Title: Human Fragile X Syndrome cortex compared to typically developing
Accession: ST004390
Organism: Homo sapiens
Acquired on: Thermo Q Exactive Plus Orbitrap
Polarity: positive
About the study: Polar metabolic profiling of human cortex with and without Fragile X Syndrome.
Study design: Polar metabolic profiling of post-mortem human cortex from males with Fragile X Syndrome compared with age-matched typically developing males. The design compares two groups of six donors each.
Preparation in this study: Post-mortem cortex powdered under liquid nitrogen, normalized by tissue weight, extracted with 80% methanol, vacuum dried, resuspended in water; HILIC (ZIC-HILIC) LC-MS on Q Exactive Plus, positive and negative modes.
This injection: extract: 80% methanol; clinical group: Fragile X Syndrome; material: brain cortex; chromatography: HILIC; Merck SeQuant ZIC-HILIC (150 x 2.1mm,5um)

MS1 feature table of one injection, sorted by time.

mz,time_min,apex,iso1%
132.098,5.38,1.3e5,-
132.109,5.38,6.3e4,-
159.157,5.38,5.4e4,-
132.086,5.38,4.9e4,-
279.134,5.38,4.8e4,-
183.095,5.38,4.6e4,-
82.066,5.38,4.1e4,-
172.133,5.38,3.7e4,-
279.093,5.40,3.6e5,-
137.107,5.40,3.2e5,-
74.072,5.40,2.6e5,-
377.117,5.40,2.4e5,-
243.185,5.40,1.8e5,-
183.185,5.40,1.7e5,-
122.097,5.40,1.5e5,-
125.107,5.40,1.3e5,-
145.049,5.40,1.3e5,-
153.139,5.40,9.8e4,-
99.092,5.40,9.5e4,-
73.077,5.40,8.1e4,-
108.081,5.40,7.4e4,-
101.108,5.40,7.2e4,-
85.077,5.40,6.2e4,-
232.191,5.40,5.7e4,-
98.072,5.40,5.0e4,-
163.087,5.40,4.3e4,-
251.200,5.40,3.8e4,-
104.107,5.43,4.6e5,-
140.068,5.43,1.6e5,-
165.139,5.43,9.1e4,-
118.123,5.43,5.4e4,-
340.393,5.43,5.3e4,-
193.122,5.43,4.2e4,-
314.269,5.43,3.6e4,-
121.072,5.45,1.8e5,-
184.068,5.45,8.9e4,-
109.076,5.45,6.8e4,-
168.138,5.45,3.3e4,-
204.132,5.48,1.5e5,-
443.082,5.48,9.2e4,-
173.092,5.48,4.4e4,-
202.119,5.48,3.6e4,-
85.029,5.50,2.7e5,-
203.074,5.50,8.1e4,-
358.252,5.50,7.1e4,-
165.062,5.50,5.7e4,-
303.191,5.52,1.5e5,-
143.041,5.52,1.2e5,-
157.097,5.52,5.3e4,-
185.184,5.52,5.0e4,-
101.116,5.52,4.4e4,-
79.022,5.52,4.0e4,-
177.135,5.55,7.9e4,-
157.170,5.55,5.4e4,-
204.115,5.57,1.9e5,-
264.123,5.57,1.3e5,-
118.094,5.57,8.5e4,-
140.143,5.57,7.3e4,-
531.142,5.57,5.7e4,-
130.123,5.57,4.0e4,-
382.147,5.59,4.8e5,21
328.136,5.59,3.5e5,-
118.069,5.59,4.3e4,-
284.295,5.59,3.9e4,-
316.223,5.59,3.6e4,-
124.036,5.62,1.2e5,-
198.185,5.62,4.2e4,-
118.082,5.64,6.1e5,-
459.169,5.64,9.3e4,-
275.171,5.64,6.2e4,-
269.059,5.64,5.0e4,-
187.144,5.64,4.9e4,-
118.099,5.67,1.7e5,-
106.087,5.67,1.6e5,-
210.087,5.67,1.5e5,-
180.077,5.67,7.9e4,-
110.072,5.69,5.8e5,-
118.072,5.69,1.5e5,-
567.136,5.69,1.3e5,-
193.155,5.69,1.3e5,-
152.082,5.69,1.2e5,-
89.060,5.69,1.1e5,-
357.188,5.69,9.2e4,-
217.154,5.69,8.9e4,-
172.133,5.69,6.7e4,-
145.133,5.69,5.0e4,-
96.081,5.71,5.5e5,-
257.053,5.71,3.5e5,-
137.061,5.71,2.4e5,-
137.035,5.71,2.4e5,-
137.028,5.71,2.4e5,-
274.092,5.71,2.0e5,-
156.077,5.71,2.0e5,-
147.076,5.71,1.6e5,-
166.098,5.71,1.1e5,-
118.128,5.71,1.0e5,-
200.049,5.71,9.2e4,-
284.961,5.71,7.2e4,-
140.126,5.74,2.8e5,-
581.132,5.74,1.1e5,-
292.048,5.74,1.1e5,-
147.064,5.74,9.3e4,-
328.160,5.74,7.9e4,-
116.062,5.74,7.6e4,-
231.097,5.74,7.6e4,-
161.096,5.74,6.6e4,-
182.009,5.74,6.2e4,-
407.228,5.74,5.1e4,-
270.085,5.76,1.9e5,-
164.092,5.76,1.8e5,-
264.155,5.76,1.5e5,-
269.073,5.76,1.3e5,-
232.129,5.76,1.2e5,-
105.037,5.76,8.4e4,-
240.142,5.76,7.2e4,-
365.207,5.76,6.6e4,-
134.081,5.76,6.2e4,-
113.071,5.76,5.3e4,-
235.165,5.78,3.8e5,-
94.040,5.78,1.8e5,-
127.073,5.78,1.3e5,-
288.191,5.78,9.7e4,-
545.155,5.78,9.7e4,-
307.053,5.78,7.4e4,-
315.149,5.78,7.0e4,-
313.176,5.78,6.6e4,-
339.100,5.78,6.5e4,-
107.071,5.78,6.5e4,-
137.039,5.81,5.4e5,-
137.054,5.81,3.3e5,-
443.152,5.81,3.1e5,-
194.085,5.81,2.8e5,-
118.094,5.81,2.0e5,-
118.078,5.81,1.5e5,-
214.099,5.81,1.4e5,-
237.164,5.81,1.4e5,-
118.128,5.81,1.2e5,-
151.055,5.81,1.1e5,-
310.059,5.81,9.9e4,-
342.177,5.81,9.1e4,-
279.134,5.81,8.9e4,-
85.048,5.81,8.1e4,-
220.095,5.81,8.1e4,-
115.054,5.81,7.7e4,-
219.174,5.81,7.4e4,-
146.081,5.81,7.3e4,-
418.139,5.81,6.2e4,-
214.127,5.81,5.7e4,-
102.055,5.83,6.1e5,-
249.152,5.83,3.8e5,-
239.106,5.83,1.3e5,-
372.151,5.83,1.2e5,-
310.139,5.83,1.2e5,-
190.077,5.83,1.1e5,-
319.140,5.83,1.0e5,-
292.102,5.83,9.4e4,-
134.031,5.83,9.3e4,-
89.071,5.83,7.8e4,-
189.068,5.83,7.6e4,-
314.146,5.86,4.4e5,-
137.058,5.86,1.4e5,-
118.073,5.86,1.3e5,-
272.125,5.86,1.1e5,-
143.073,5.86,8.1e4,-
332.096,5.86,7.8e4,-
126.066,5.88,3.5e5,-
156.042,5.88,3.3e5,-
87.027,5.88,3.3e5,-
502.157,5.88,2.2e5,-
313.052,5.88,1.3e5,-
186.149,5.88,8.8e4,-
760.583,5.88,8.1e4,-
124.112,5.88,7.9e4,-
292.066,5.88,7.6e4,-
132.081,5.90,3.3e5,-
98.097,5.90,2.8e5,-
151.058,5.90,1.5e5,-
154.072,5.90,1.4e5,-
136.995,5.90,1.1e5,-
327.141,5.90,7.5e4,-
439.193,5.90,5.2e4,-
118.065,5.93,5.4e5,10
130.065,5.93,1.0e5,-
213.094,5.93,9.2e4,-
116.127,5.93,9.0e4,-
206.095,5.93,8.1e4,-
231.063,5.93,6.7e4,-
144.081,5.95,4.3e5,-
104.107,5.95,4.1e5,-
474.181,5.95,3.5e5,-
170.060,5.95,2.4e5,-
167.154,5.95,2.2e5,-
172.112,5.95,1.5e5,-
131.162,5.95,1.3e5,-
142.065,5.95,8.3e4,-
423.134,5.95,7.0e4,-
156.138,5.95,5.7e4,-
194.022,5.95,4.9e4,-
159.092,5.98,4.9e5,-
129.066,5.98,1.5e5,-
